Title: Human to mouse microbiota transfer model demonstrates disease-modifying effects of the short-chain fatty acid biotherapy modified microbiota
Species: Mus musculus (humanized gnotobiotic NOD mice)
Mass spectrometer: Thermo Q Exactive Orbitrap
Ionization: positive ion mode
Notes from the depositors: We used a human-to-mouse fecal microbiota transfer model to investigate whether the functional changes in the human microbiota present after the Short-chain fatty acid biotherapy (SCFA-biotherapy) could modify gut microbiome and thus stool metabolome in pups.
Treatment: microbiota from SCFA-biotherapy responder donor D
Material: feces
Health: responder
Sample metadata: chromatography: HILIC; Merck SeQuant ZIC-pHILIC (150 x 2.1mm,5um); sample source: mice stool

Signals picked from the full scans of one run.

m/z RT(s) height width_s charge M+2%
330.2034 307 1.7e6 22 - -
284.2954 307 1.7e6 35 - -
254.1143 307 1.6e6 25 - -
329.1715 307 1.4e6 51 - -
397.2065 307 1.4e6 20 - -
427.2196 308 2.0e6 15 - -
254.1388 308 1.2e6 46 - -
263.1029 309 2.0e6 35 - -
310.2745 309 1.8e6 37 - -
255.1596 309 1.6e6 38 - -
405.1684 309 1.6e6 55 - -
287.1858 309 1.3e6 20 - -
258.0796 309 1.2e6 45 - -
304.2122 310 4.2e6 20 1 -
256.2639 310 2.9e6 35 - -
300.1571 310 2.1e6 28 - -
556.1558 310 1.9e6 19 - -
326.2082 310 1.5e6 13 - -
695.3081 310 1.1e6 19 - -
377.1703 311 2.8e6 45 1 -
357.3003 311 1.5e6 22 - -
300.2902 312 1.6e6 36 - -
253.1437 313 1.6e6 35 - -
448.2202 313 1.3e6 24 - -
213.1492 313 1.3e6 28 - -
247.1298 313 1.3e6 80 - -
371.1930 313 1.1e6 13 - -
324.1588 314 3.6e6 31 - -
232.1548 314 2.0e6 22 - -
218.0929 314 1.2e6 49 - -
323.1356 314 1.1e6 6 - -
327.1544 315 3.0e6 43 - -
259.0749 315 1.1e6 19 - -
314.1367 315 1.4e6 12 - -
369.1769 315 1.3e6 20 - -
345.1656 315 1.1e6 10 - -
201.1240 315 1.1e6 11 - -
377.1925 316 2.3e6 26 - -
269.1135 317 3.0e6 30 - -
87.0441 317 2.7e6 41 - -
355.1509 317 1.2e6 41 - -
408.1659 317 1.1e6 28 - -
313.1395 318 1.2e6 11 - -
332.1501 318 1.2e6 35 - -
194.1263 318 1.2e6 41 - -
299.1725 319 1.7e6 25 - -
421.2069 319 1.1e6 28 - -
228.1597 320 1.8e6 24 - -
397.1773 320 1.4e6 36 - -
246.1704 321 6.1e6 43 1 -
284.1255 321 1.3e6 31 - -
105.0548 322 4.1e6 44 - -
191.0921 322 3.5e6 45 - -
133.1014 322 1.7e6 45 - -
248.1861 322 1.5e6 32 - -
220.0898 323 1.9e6 19 - -
459.3814 323 1.8e6 57 - -
212.1371 324 1.9e6 39 - -
163.1332 325 1.2e6 39 - -
424.3662 326 1.2e6 35 - -
423.3626 328 2.7e6 51 - -
442.3767 330 4.7e6 50 - -
475.3774 330 1.6e6 37 - -
301.1768 330 1.1e6 55 - -
217.1076 331 1.3e6 40 - -
209.1542 332 1.1e6 54 - -
332.1498 332 1.1e6 36 - -
316.1539 333 1.3e6 43 - -
458.3716 334 4.8e6 48 - -
439.3577 334 3.9e6 54 - -
328.1382 334 1.2e6 45 - -
283.0875 335 1.3e6 26 - -
471.3474 336 4.0e6 36 - -
309.0376 336 1.2e6 36 - -
245.1863 339 2.8e6 33 - -
488.3741 339 1.8e6 34 - -
365.1418 339 1.1e6 36 - -
440.3609 340 1.5e6 50 - -
194.1181 340 1.1e6 60 - -
455.3524 343 5.1e6 47 - -
171.0656 343 1.8e6 35 - -
334.1641 343 1.2e6 32 - -
491.3736 344 5.4e6 41 1 -
472.3510 344 1.3e6 44 - -
508.4005 345 2.7e6 34 1 -
326.1588 345 1.3e6 14 - -
239.1504 345 1.1e6 64 - -
172.1336 346 1.1e6 51 - -
277.1290 346 1.2e6 19 - -
104.0707 347 1.7e6 47 - -
456.3563 347 1.7e6 48 - -
265.0973 347 1.4e6 21 - -
437.3419 347 1.4e6 54 - -
506.3849 347 1.2e6 45 - -
265.1552 354 1.2e6 19 - -
263.1401 355 2.8e6 17 - -
416.1710 355 1.6e6 21 - -
362.1718 355 1.3e6 12 - -
326.1737 356 2.4e6 11 - -
332.1830 356 1.8e6 11 - -
274.1074 356 1.7e6 16 - -
420.1660 356 1.3e6 17 - -
360.1570 356 1.2e6 6 - -
367.2095 356 1.2e6 17 - -
151.0758 356 1.2e6 5 - -
426.3220 356 5.4e6 15 1 -
397.1974 356 2.4e6 9 - -
453.3431 356 1.9e6 20 - -
291.1953 356 1.9e6 12 - -
450.1763 356 1.6e6 12 - -
258.0974 356 1.6e6 46 - -
244.2017 356 1.3e6 5 - -
348.1442 356 1.3e6 18 - -
352.1754 356 1.2e6 16 - -
299.1600 356 1.1e6 14 - -
288.1803 356 1.1e6 5 - -
362.2540 357 4.0e6 11 - -
556.2988 357 3.4e6 9 1 -
148.0971 357 3.1e6 14 - -
362.1231 357 2.6e6 16 - -
278.1020 357 2.5e6 24 - -
389.1707 357 2.3e6 11 - -
350.1226 357 2.2e6 38 - -
309.2063 357 2.0e6 11 - -
334.1778 357 1.9e6 6 - -
303.1343 357 1.8e6 14 - -
300.1568 357 1.7e6 15 - -
361.1403 357 1.6e6 24 - -
358.1981 357 1.6e6 15 - -
304.1182 357 1.4e6 22 - -
264.0868 357 1.4e6 36 - -
408.1659 357 1.4e6 30 - -
319.1660 357 1.4e6 15 - -
549.2914 357 1.3e6 10 - -
336.1081 357 1.2e6 20 - -
309.1571 357 1.2e6 8 - -
329.1516 357 1.2e6 17 - -
367.1865 357 1.2e6 17 - -
318.1339 357 1.1e6 27 - -
407.1822 357 1.1e6 32 - -
318.0973 357 1.1e6 40 - -
364.1383 358 2.8e6 21 - -
334.1279 358 2.7e6 17 - -
338.1228 358 2.6e6 22 - -
230.0849 358 2.5e6 7 - -
425.1930 358 2.5e6 8 - -
282.0969 358 2.0e6 25 - -
378.2485 358 1.9e6 7 - -
166.0867 358 1.9e6 9 - -
276.1224 358 1.8e6 19 - -
336.1921 358 1.7e6 6 - -
335.1250 358 1.7e6 10 - -
479.2142 358 1.7e6 14 - -
613.2819 358 1.7e6 25 - -
250.1077 358 1.6e6 33 - -
542.2714 358 1.6e6 11 - -
378.1551 358 1.6e6 13 - -
346.1283 358 1.5e6 18 - -
395.3006 358 1.5e6 9 - -
541.2660 358 1.5e6 11 - -
518.2612 358 1.4e6 11 - -
425.2399 358 1.3e6 9 - -
338.1732 358 1.3e6 11 - -
307.1658 358 1.2e6 10 - -
185.1290 358 1.1e6 25 - -
392.1333 358 1.1e6 19 - -
222.1130 359 5.3e6 8 - -
256.1182 359 5.1e6 29 - -
226.1077 359 5.0e6 41 - -
336.1434 359 4.4e6 12 - -
276.1809 359 4.3e6 7 - -
639.3246 359 3.8e6 10 1 -
282.1326 359 3.6e6 23 - -
116.0707 359 3.5e6 26 - -
280.1175 359 3.4e6 36 - -
238.1079 359 3.4e6 29 - -
240.0693 359 3.4e6 7 - -
306.1335 359 3.3e6 32 - -
266.1391 359 3.3e6 10 - -
130.0865 359 3.2e6 57 - -
292.1178 359 3.2e6 32 - -
229.1437 359 3.0e6 7 - -
294.1324 359 3.0e6 19 - -
252.1232 359 2.9e6 22 - -
242.1139 359 2.9e6 5 - -
316.1382 359 2.9e6 15 - -
209.1179 359 2.9e6 12 - -
320.1116 359 2.8e6 7 - -
228.1234 359 2.8e6 24 - -
184.0973 359 2.8e6 36 - -
152.0709 359 2.6e6 15 - -
149.0746 359 2.6e6 8 - -
273.1240 359 2.5e6 12 - -
308.1119 359 2.5e6 45 - -
270.1335 359 2.5e6 30 - -
307.1291 359 2.3e6 17 - -
218.1027 359 2.3e6 45 - -
325.1762 359 2.2e6 11 - -
269.1500 359 2.2e6 14 - -
318.1672 359 2.2e6 10 - -
